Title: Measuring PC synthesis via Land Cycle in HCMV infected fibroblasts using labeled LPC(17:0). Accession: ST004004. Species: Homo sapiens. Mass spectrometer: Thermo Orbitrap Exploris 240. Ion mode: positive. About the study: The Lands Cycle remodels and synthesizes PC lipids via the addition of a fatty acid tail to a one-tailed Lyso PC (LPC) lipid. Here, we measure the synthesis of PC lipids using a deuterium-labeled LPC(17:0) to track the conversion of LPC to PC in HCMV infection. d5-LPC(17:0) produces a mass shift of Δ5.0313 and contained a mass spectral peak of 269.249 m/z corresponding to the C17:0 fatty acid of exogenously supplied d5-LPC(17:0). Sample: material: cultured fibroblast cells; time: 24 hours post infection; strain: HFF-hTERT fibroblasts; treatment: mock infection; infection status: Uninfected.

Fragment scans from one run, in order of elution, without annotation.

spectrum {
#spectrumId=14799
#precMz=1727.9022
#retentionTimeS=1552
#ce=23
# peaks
m/z 187.8891 intensiteit 0.700
m/z 212.2557 intensiteit 0.687
m/z 228.9366 intensiteit 1.000
m/z 302.6570 intensiteit 0.661
m/z 367.9958 intensiteit 0.727
m/z 423.5933 intensiteit 0.948
m/z 1643.7676 intensiteit 0.796
}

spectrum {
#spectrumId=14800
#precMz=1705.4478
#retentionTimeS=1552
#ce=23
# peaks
m/z 192.5200 intensiteit 0.983
m/z 287.9423 intensiteit 0.831
m/z 407.9630 intensiteit 0.893
m/z 555.1966 intensiteit 1.000
m/z 568.7911 intensiteit 0.938
m/z 727.1328 intensiteit 0.963
m/z 924.1912 intensiteit 0.856
m/z 939.8081 intensiteit 0.849
m/z 1118.0330 intensiteit 0.955
m/z 1445.0223 intensiteit 0.951
}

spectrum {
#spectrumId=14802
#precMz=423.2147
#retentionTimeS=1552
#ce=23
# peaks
m/z 58.8937 intensiteit 0.079
m/z 202.0659 intensiteit 0.136
m/z 238.9725 intensiteit 0.077
m/z 361.9684 intensiteit 0.076
m/z 423.2137 intensiteit 1.000
}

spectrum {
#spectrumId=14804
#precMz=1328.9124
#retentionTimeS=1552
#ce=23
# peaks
m/z 168.9462 intensiteit 0.732
m/z 577.8832 intensiteit 0.789
m/z 673.6768 intensiteit 0.788
m/z 929.1225 intensiteit 0.743
m/z 972.7861 intensiteit 0.867
m/z 1121.1294 intensiteit 1.000
}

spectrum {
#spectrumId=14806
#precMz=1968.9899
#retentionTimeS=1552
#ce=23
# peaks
m/z 171.8211 intensiteit 0.694
m/z 175.5547 intensiteit 0.701
m/z 379.2184 intensiteit 0.733
m/z 809.7375 intensiteit 0.839
m/z 1170.7247 intensiteit 0.945
m/z 1578.0168 intensiteit 1.000
m/z 1619.1073 intensiteit 0.915
m/z 1665.8590 intensiteit 0.926
m/z 1810.9541 intensiteit 0.994
}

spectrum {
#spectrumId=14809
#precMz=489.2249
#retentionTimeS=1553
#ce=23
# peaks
m/z 58.9469 intensiteit 0.068
m/z 147.1359 intensiteit 0.108
m/z 186.7737 intensiteit 0.097
m/z 418.9934 intensiteit 0.087
m/z 489.2252 intensiteit 1.000
}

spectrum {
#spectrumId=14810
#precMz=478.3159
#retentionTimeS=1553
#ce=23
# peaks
m/z 61.9484 intensiteit 0.891
m/z 75.8906 intensiteit 0.861
m/z 79.1044 intensiteit 0.887
m/z 102.9492 intensiteit 0.943
m/z 105.0649 intensiteit 0.952
m/z 240.1835 intensiteit 1.000
}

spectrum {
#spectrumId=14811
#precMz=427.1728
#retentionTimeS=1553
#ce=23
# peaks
m/z 56.2120 intensiteit 0.163
m/z 61.1373 intensiteit 0.153
m/z 77.3498 intensiteit 0.187
m/z 112.5311 intensiteit 0.194
m/z 126.0707 intensiteit 0.178
m/z 230.5713 intensiteit 0.162
m/z 427.1726 intensiteit 1.000
}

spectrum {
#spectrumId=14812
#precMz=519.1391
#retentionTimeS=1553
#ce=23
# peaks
m/z 67.0993 intensiteit 0.640
m/z 94.8960 intensiteit 0.543
m/z 111.8714 intensiteit 0.514
m/z 167.0924 intensiteit 0.522
m/z 193.1995 intensiteit 0.588
m/z 202.0656 intensiteit 1.000
m/z 299.0625 intensiteit 0.747
m/z 305.3451 intensiteit 0.601
m/z 475.1782 intensiteit 0.744
}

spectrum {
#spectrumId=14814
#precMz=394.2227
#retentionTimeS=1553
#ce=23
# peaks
m/z 53.9114 intensiteit 0.971
m/z 119.9656 intensiteit 0.892
m/z 169.8389 intensiteit 0.827
m/z 208.7627 intensiteit 0.918
m/z 278.9923 intensiteit 1.000
m/z 353.3005 intensiteit 0.886
m/z 357.8733 intensiteit 0.875
}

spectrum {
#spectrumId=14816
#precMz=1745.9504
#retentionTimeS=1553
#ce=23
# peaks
m/z 157.0442 intensiteit 0.896
m/z 601.8421 intensiteit 0.904
m/z 630.3469 intensiteit 0.814
m/z 762.6118 intensiteit 1.000
}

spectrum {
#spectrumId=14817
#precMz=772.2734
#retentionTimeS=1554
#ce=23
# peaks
m/z 99.5540 intensiteit 0.760
m/z 102.2676 intensiteit 0.770
m/z 116.2825 intensiteit 0.843
m/z 118.2758 intensiteit 0.708
m/z 141.2701 intensiteit 0.791
m/z 180.6116 intensiteit 0.748
m/z 203.2651 intensiteit 0.818
m/z 208.6197 intensiteit 0.780
m/z 221.0840 intensiteit 1.000
m/z 245.5481 intensiteit 0.826
m/z 251.7285 intensiteit 0.954
m/z 282.6738 intensiteit 0.677
m/z 285.1431 intensiteit 0.754
m/z 296.5518 intensiteit 0.658
}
